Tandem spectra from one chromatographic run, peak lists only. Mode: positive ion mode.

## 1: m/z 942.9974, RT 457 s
very strong: m/z 366.1347
strong: m/z 657.2355 520.5038 454.1540 292.0974 274.0919
medium: m/z 940.6338 834.3560 700.5672 682.5521 637.0899 605.8951 569.2151 521.5358 466.3058 455.1629 429.2752 368.1351 367.1324 293.1006 204.0854 168.0662

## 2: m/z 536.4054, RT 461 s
very strong: m/z 536.4050 184.0744 104.1093
medium: m/z 185.0783 125.0033 86.1000
weak: m/z 240.1013 184.1263 166.0649

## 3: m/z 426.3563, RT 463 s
very strong: m/z 426.3560 85.0324
medium: m/z 367.2813 300.0309 297.2029 270.1791 269.1773 265.2557 255.1588 247.2423 242.1689 164.1523 145.1067 144.1047 139.0767 111.1199 103.0429 86.0333
weak: m/z 302.0300 283.2707 153.1286 109.1067

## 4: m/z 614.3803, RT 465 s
very strong: m/z 264.2675 204.0857 138.0559
strong: m/z 520.5108 366.1413 186.0770 168.0664
medium: m/z 521.5084 503.5042 502.4938 282.2766 266.2767 265.2745 252.2681 205.0885 145.0550 144.0684 139.0595 126.0564
weak: m/z 522.5132 504.5137 169.0800

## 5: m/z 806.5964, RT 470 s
very strong: m/z 184.0737
medium: m/z 803.6561 750.5037 625.5149 605.5424 361.2692 337.2707 185.0782
weak: m/z 749.5252 641.6422 620.5421 619.5271 603.5363 446.3426 363.2847 361.3387 339.2783 146.9875 145.1065 123.0823 121.1052 107.0914

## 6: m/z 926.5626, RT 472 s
very strong: m/z 923.0174 922.0049
strong: m/z 924.0054
medium: m/z 926.5588 925.0300 923.5204 923.1297 922.1829 883.1938 848.0013 814.0027 790.0539 712.6035 577.3781 492.3371 476.2528 415.2593 395.3138 383.2755 337.2742 236.9512 205.1940

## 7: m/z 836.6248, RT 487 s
very strong: m/z 184.0744
medium: m/z 836.6161 834.5924 655.5662 654.5655 653.5530 651.5286 605.5466 577.5217 575.5059 474.3683 472.3470 362.2738 361.2699 337.2716 207.9988 203.1792 196.0495 185.0778 146.9891
weak: m/z 243.1422 86.0999

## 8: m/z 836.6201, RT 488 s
very strong: m/z 184.0742
strong: m/z 361.2762
medium: m/z 836.6126 694.6221 655.5699 654.5485 578.5331 577.5092 576.4998 389.3250 340.2990 269.2265 207.9924 203.1793 185.0749
weak: m/z 834.5669 768.5964 695.6352 688.8923 656.5622 653.5569 389.3723

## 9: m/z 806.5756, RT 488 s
very strong: m/z 184.0740
medium: m/z 625.5118 604.5302 361.2699 146.9827
weak: m/z 803.6688 802.6631 750.5039 749.5019 665.5862 621.4774 620.5761 617.5177 605.5619 603.5181 472.3606 389.3001 364.2857 339.2890 338.2680 337.2796 86.1015

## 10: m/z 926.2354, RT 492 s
very strong: m/z 922.0073
strong: m/z 923.0163
medium: m/z 924.0345
weak: m/z 924.5983 923.1339 896.5569 883.8538 882.8790 873.8793 871.4559 833.4754 796.5319 762.7350 700.7543 671.3312 669.3318 429.3092 392.2494 339.1931 306.1916 299.2148 132.1068

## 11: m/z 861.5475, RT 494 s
very strong: m/z 605.5464 603.5308 184.0769
strong: m/z 601.5215
medium: m/z 859.6176 857.7170 851.4371 801.7947 720.6445 604.5317 602.5224 520.5153 520.4731 475.3730 390.3107 387.2883 327.1291 265.2574 263.2559 225.1164 185.0782 95.0878

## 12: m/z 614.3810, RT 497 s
very strong: m/z 264.2664 204.0867 138.0562
strong: m/z 521.5102 520.5050 366.1381 186.0760 168.0666
medium: m/z 597.4752 503.4891 437.2434 367.1442 282.2818 266.2824 265.2650 264.2992 237.2709 170.0658 146.0951 139.0595 126.0571 123.0853

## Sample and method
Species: Homo sapiens
MS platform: maXis
Preparation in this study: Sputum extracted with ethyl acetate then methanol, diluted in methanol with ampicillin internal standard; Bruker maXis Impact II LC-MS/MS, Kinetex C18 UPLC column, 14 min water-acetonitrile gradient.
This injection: clinical group: cystic fibrosis; method: Bruker maXis Impact II, C18 reversed-phase LC-MS/MS; extract: ethyl acetate and methanol; material: sputum
Title: Longitudinal CF Sputum Samples
